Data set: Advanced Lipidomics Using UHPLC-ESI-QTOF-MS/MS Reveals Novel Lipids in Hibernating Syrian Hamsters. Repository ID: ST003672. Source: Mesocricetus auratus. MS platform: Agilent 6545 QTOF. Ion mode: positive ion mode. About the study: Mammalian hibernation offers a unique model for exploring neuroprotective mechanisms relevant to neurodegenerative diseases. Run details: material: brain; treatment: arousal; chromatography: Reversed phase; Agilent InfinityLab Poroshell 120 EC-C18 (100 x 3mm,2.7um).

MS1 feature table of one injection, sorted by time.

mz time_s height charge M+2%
190.941 510 2.1e3 - -
786.499 510 1.5e3 1 -
764.520 511 2.8e3 - -
413.266 511 7.0e2 - -
192.138 511 6.3e2 - -
804.622 512 3.1e3 1 -
808.666 512 2.3e3 1 17
800.591 512 8.3e2 - -
888.622 512 6.2e2 1 -
972.490 512 6.2e2 - -
932.586 512 5.9e2 1 -
210.113 512 5.5e2 - -
866.637 513 2.7e3 1 22
409.320 513 2.3e3 1 -
443.305 513 2.1e3 1 -
429.289 513 2.0e3 1 -
980.438 513 1.8e3 1 -
752.660 513 7.6e2 - -
850.450 513 7.1e2 - -
409.372 513 7.0e2 - -
1496.045 513 6.6e2 1 -
1062.440 513 6.5e2 1 -
790.655 513 5.9e2 - -
874.494 514 3.1e3 1 20
395.305 514 3.0e3 1 16
457.321 514 1.6e3 - -
830.645 514 1.2e3 1 -
830.566 514 1.2e3 1 -
900.489 514 9.9e2 1 -
877.468 514 9.8e2 1 -
580.577 514 6.5e2 - -
890.480 514 6.5e2 - -
836.600 514 6.4e2 - -
103.956 514 5.6e2 - -
110.083 514 5.3e2 - -
126.127 514 5.3e2 - -
440.357 514 5.2e2 - -
792.588 515 3.0e3 1 16
834.481 515 1.6e3 1 -
800.519 515 1.1e3 - -
102.092 515 9.1e2 - -
100.112 515 7.2e2 - -
336.311 515 5.8e2 - -
778.538 516 4.0e3 1 -
771.566 516 6.8e2 - -
462.290 516 6.4e2 - -
152.144 516 6.1e2 - -
822.501 516 5.2e2 - -
445.372 517 1.6e3 1 -
890.655 517 1.5e3 1 30
912.638 517 8.0e2 1 -
400.344 518 6.9e2 - -
645.496 518 5.5e2 - -
206.911 518 5.3e2 - -
887.561 519 1.6e3 1 28
202.180 520 5.0e2 - -
754.537 521 1.0e3 1 -
909.543 521 8.9e2 1 -
178.128 521 8.0e2 - -
242.284 521 6.4e2 - -
794.565 521 6.3e2 - -
719.578 522 2.7e3 1 -
860.539 522 1.2e3 - -
704.521 523 6.9e2 - -
318.278 523 5.3e2 - -
433.284 523 5.1e2 - -
184.170 524 1.4e3 - -
815.560 524 8.5e2 - -
812.660 524 8.3e2 - -
251.185 524 6.8e2 - -
674.511 525 1.5e3 1 -
443.344 525 1.0e3 - -
780.632 525 9.2e2 1 -
171.155 525 7.8e2 - -
776.623 525 7.0e2 - -
903.487 525 6.9e2 1 -
430.293 525 5.4e2 - -
631.565 525 5.3e2 - -
361.223 525 5.1e2 - -
479.405 525 5.1e2 - -
900.509 526 2.3e3 1 21
1006.454 526 1.8e3 1 -
758.650 526 1.8e3 1 -
741.597 526 9.5e2 1 -
854.638 526 9.3e2 1 -
477.368 526 8.2e2 - -
861.543 526 7.3e2 - -
190.125 526 6.1e2 - -
998.507 526 5.2e2 - -
370.387 526 5.2e2 - -
818.605 527 1.2e3 1 37
860.496 527 1.1e3 1 -
444.308 527 8.4e2 - -
129.109 527 7.5e2 - -
405.368 527 6.8e2 - -
355.368 527 6.4e2 - -
812.499 527 6.3e2 - -
804.554 527 6.0e2 - -
892.653 527 5.7e2 - -
916.497 527 5.6e2 - -
876.467 527 5.2e2 - -
337.146 527 5.1e2 - -
516.426 527 5.1e2 - -
700.567 527 5.1e2 - -
926.504 528 6.7e2 1 -
842.569 528 6.6e2 1 -
1088.457 528 6.1e2 1 -
458.324 528 5.7e2 - -
455.348 528 5.4e2 - -
566.428 528 5.1e2 - -
848.583 529 1.9e3 1 -
782.557 529 1.8e3 - -
813.618 529 9.9e2 1 -
868.653 529 8.3e2 1 -
582.545 529 7.9e2 1 -
864.575 529 7.5e2 1 -
186.994 529 5.7e2 - -
638.607 530 9.6e2 - -
824.592 530 6.1e2 - -
564.535 531 8.8e2 - -
784.664 531 8.0e2 1 -
810.509 531 7.4e2 1 -
143.126 531 5.9e2 - -
298.347 531 5.6e2 - -
882.521 532 7.3e2 - -
525.498 532 7.1e2 1 -
627.530 532 5.2e2 - -
773.528 533 1.2e3 - -
300.289 533 6.5e2 - -
175.119 533 5.0e2 - -
792.590 534 3.7e3 1 -
338.254 534 7.1e2 - -
202.962 534 6.9e2 - -
603.509 534 5.4e2 - -
165.137 534 5.1e2 - -
169.133 535 7.1e2 - -
795.511 535 6.8e2 - -
822.600 536 7.4e2 1 -
563.467 537 1.2e3 1 -
301.222 537 6.2e2 - -
279.159 537 5.7e2 - -
228.984 537 5.1e2 - -
742.574 538 1.2e3 1 -
585.446 538 1.1e3 - -
851.497 538 1.0e3 - -
576.474 538 8.1e2 - -
876.493 538 6.4e2 - -
523.519 538 6.2e2 - -
621.520 539 4.3e3 1 -
956.438 539 1.3e3 1 -
810.481 539 1.1e3 - -
606.552 539 5.4e2 - -
853.469 539 5.3e2 - -
122.054 539 5.1e2 - -
762.482 539 5.0e2 - -
808.482 539 5.0e2 - -
754.538 540 4.1e3 - -
285.229 540 3.5e3 - -
1113.333 540 2.5e3 1 99
730.538 540 1.6e3 - -
938.285 540 7.3e2 1 79
866.485 540 5.6e2 - -
850.494 541 2.0e3 - -
1072.307 541 1.7e3 1 102
979.310 541 1.0e3 - -
558.425 541 8.8e2 1 -
586.453 541 7.6e2 - -
129.108 541 5.2e2 - -
980.312 542 1.0e3 1 48
744.491 542 8.7e2 - -
810.701 542 7.2e2 1 -
241.040 542 6.0e2 - -
374.327 542 5.8e2 - -
755.541 543 1.7e3 - -
286.232 543 7.5e2 - -
424.338 543 7.2e2 - -
427.388 543 7.0e2 - -
171.155 543 6.5e2 - -
210.196 543 5.9e2 - -
826.642 544 1.8e3 1 -
941.535 544 1.7e3 1 -
790.542 544 1.0e3 - -
396.308 544 8.6e2 - -
790.569 544 8.6e2 - -
774.587 544 7.8e2 - -
485.441 544 5.0e2 - -
768.554 545 3.8e3 - -
605.549 545 1.2e3 - -
830.638 545 1.2e3 1 -
857.571 545 1.2e3 1 -
178.123 545 9.8e2 - -
933.587 545 9.0e2 1 -
847.562 545 8.2e2 2 -
851.559 545 7.5e2 - -
860.587 545 6.9e2 - -
943.587 545 6.3e2 - -
706.540 545 5.8e2 - -
489.395 545 5.2e2 - -
836.595 546 4.7e3 1 -
775.565 546 2.3e3 - -
795.576 546 2.3e3 - -
861.585 546 2.3e3 1 -
917.592 546 1.3e3 1 -
820.521 546 5.3e2 - -
811.546 547 1.3e3 - -
806.566 547 1.2e3 1 -
1462.203 547 1.1e3 1 45
997.875 547 8.4e2 1 -
791.540 547 7.3e2 - -
850.046 547 6.6e2 - -
893.544 547 5.9e2 - -
899.545 547 5.8e2 - -
791.573 547 5.6e2 - -
943.527 547 5.5e2 - -
714.586 547 5.2e2 - -
639.614 548 1.6e3 1 -
1484.185 548 9.1e2 1 -
1458.088 548 7.6e2 - -
421.360 548 6.2e2 - -
849.045 549 1.2e3 2 -
1503.114 549 6.1e2 1 -
848.562 549 5.9e2 - -
581.562 549 5.2e2 - -
1487.145 550 3.2e3 1 38
775.536 550 2.1e3 - -
808.651 550 1.6e3 1 -
851.648 550 1.3e3 - -
184.073 550 1.0e3 - -
1122.354 550 8.9e2 2 -
858.520 550 7.8e2 1 -
312.362 550 5.7e2 - -
902.509 551 2.5e3 1 24
796.537 551 2.2e3 1 -
944.499 551 1.9e3 - -
850.527 551 1.6e3 2 -
746.063 551 1.2e3 - -
1123.336 551 1.0e3 2 -
1481.140 551 9.5e2 1 50
854.533 551 9.1e2 1 -
778.047 551 6.7e2 - -
870.527 551 5.2e2 - -
891.531 551 5.2e2 - -
319.284 551 5.1e2 - -
946.505 551 5.0e2 - -
814.511 552 3.1e3 1 45
1506.085 552 2.3e3 1 60
920.557 552 1.4e3 1 -
936.551 552 1.1e3 1 -
1545.164 552 1.0e3 1 -
1142.813 552 8.9e2 2 -
878.534 552 7.3e2 - -
367.269 552 6.1e2 - -
780.554 552 6.0e2 - -
923.529 552 5.5e2 - -
479.404 552 5.1e2 - -
1528.067 553 2.4e3 1 41
852.656 553 1.4e3 1 -
974.509 553 7.2e2 - -
869.507 553 7.2e2 2 -
816.588 553 6.9e2 - -
848.553 553 6.7e2 - -
1161.793 553 6.6e2 2 -
1500.078 554 1.5e3 1 55
836.496 554 1.3e3 1 -
945.503 554 1.2e3 - -
739.582 554 1.1e3 - -
892.520 554 1.1e3 1 -
880.521 554 8.6e2 1 -
1523.061 554 7.4e2 - -
1544.041 554 5.9e2 1 -
355.367 554 5.4e2 - -
896.521 554 5.2e2 - -
876.509 555 3.2e3 1 21
863.554 555 1.9e3 - -
828.667 555 1.4e3 1 -
788.498 555 1.1e3 1 -
531.452 555 5.3e2 - -
914.582 555 5.0e2 - -
982.455 556 1.4e3 1 -
834.507 556 8.0e2 1 -
463.317 556 6.7e2 - -
852.466 556 6.6e2 - -
605.455 556 6.0e2 - -
423.336 557 2.0e3 - -
770.611 557 1.8e3 1 -
410.323 557 6.9e2 - -
444.309 557 6.7e2 - -
252.123 557 5.6e2 - -
106.966 558 9.6e2 - -
763.546 558 8.1e2 - -
178.125 558 8.1e2 - -
868.581 558 7.6e2 - -
868.743 558 7.4e2 - -
778.611 559 1.0e3 1 -
798.603 559 7.4e2 1 -
958.517 559 6.9e2 - -
221.117 559 5.2e2 - -
862.556 560 2.0e3 - -
456.285 560 6.0e2 - -
770.061 561 2.4e3 1 -
884.536 561 1.2e3 - -
1484.135 561 9.4e2 - -
1002.546 561 6.0e2 - -
807.571 561 5.4e2 - -
864.036 561 5.3e2 - -
1554.083 561 5.1e2 - -
766.560 562 4.6e3 1 -
938.584 562 1.6e3 1 -
896.569 562 6.9e2 - -
1568.161 562 6.1e2 1 102
568.333 562 5.6e2 - -
743.540 562 5.0e2 - -
872.555 563 2.4e3 1 25
938.511 563 5.3e2 - -
914.049 563 5.1e2 2 -
602.490 564 2.0e3 1 -
941.556 564 1.0e3 1 -
1532.102 564 9.3e2 1 -
1150.043 564 8.8e2 1 -
1584.170 564 5.9e2 - -
923.534 564 5.9e2 - -
566.319 565 2.2e3 1 -
626.340 565 1.3e3 - -
963.571 565 9.7e2 1 -
770.509 565 5.0e2 - -
1199.854 566 1.1e3 2 -
1516.126 566 9.9e2 1 -
906.528 566 8.4e2 - -
898.553 566 5.6e2 - -
1225.346 566 5.2e2 - -
1078.510 566 5.1e2 - -
1189.833 566 5.0e2 - -
928.526 567 2.9e3 1 -
880.551 567 1.5e3 - -
1616.157 567 1.4e3 1 60
1299.326 567 5.6e2 - -
876.541 568 4.0e3 2 -
877.664 568 2.6e3 1 20
1346.094 568 2.1e3 1 38
804.063 568 1.9e3 - -
946.571 568 1.9e3 1 -
1542.646 568 1.7e3 1 -
906.538 568 9.0e2 1 -
917.542 568 7.5e2 2 -
1536.139 568 5.5e2 1 -
822.561 569 4.4e3 1 -
892.570 569 1.5e3 - -
1256.331 569 1.3e3 2 -
886.547 569 9.4e2 - -
904.558 569 9.3e2 - -
843.530 569 9.2e2 - -
848.611 569 9.0e2 1 -
1216.352 569 9.0e2 2 -
885.541 569 6.9e2 - -
1188.337 569 6.7e2 2 -
759.067 569 6.7e2 - -
1310.327 569 6.0e2 1 -
518.323 569 5.7e2 - -
896.549 569 5.5e2 - -
1203.857 569 5.1e2 2 -
771.576 570 3.0e3 2 -
600.324 570 2.6e3 1 -
1550.131 570 1.4e3 1 -
692.522 570 1.3e3 1 -
1199.339 570 9.8e2 2 -
1235.336 570 9.7e2 2 -
1558.118 570 8.2e2 1 -
1572.115 570 8.1e2 1 -
904.554 570 7.5e2 1 -
1189.337 570 7.2e2 - -
1258.339 570 6.9e2 - -
791.057 570 5.2e2 - -
803.562 571 2.0e3 1 -
962.566 571 1.8e3 - -
1257.834 571 9.3e2 - -
972.520 571 7.4e2 - -
971.019 571 6.7e2 - -
925.532 571 6.6e2 - -
1350.804 571 6.2e2 2 -
813.544 572 2.7e3 - -
877.544 572 2.2e3 2 -
889.566 572 2.1e3 - -
1528.131 572 1.1e3 1 79
887.549 572 6.9e2 1 -
825.559 573 2.0e3 1 -
882.596 573 1.5e3 1 -
883.520 573 8.9e2 - -
897.537 573 7.5e2 2 -
1044.569 573 7.4e2 - -
885.041 573 6.8e2 - -
1487.120 573 6.3e2 - -
908.537 573 5.9e2 - -
1078.512 573 5.3e2 - -
964.526 573 5.3e2 - -
757.622 574 4.0e3 1 34
918.669 574 3.5e3 1 22
970.515 574 2.8e3 1 -
918.542 574 1.2e3 - -
922.532 574 7.2e2 - -
754.567 574 7.0e2 - -
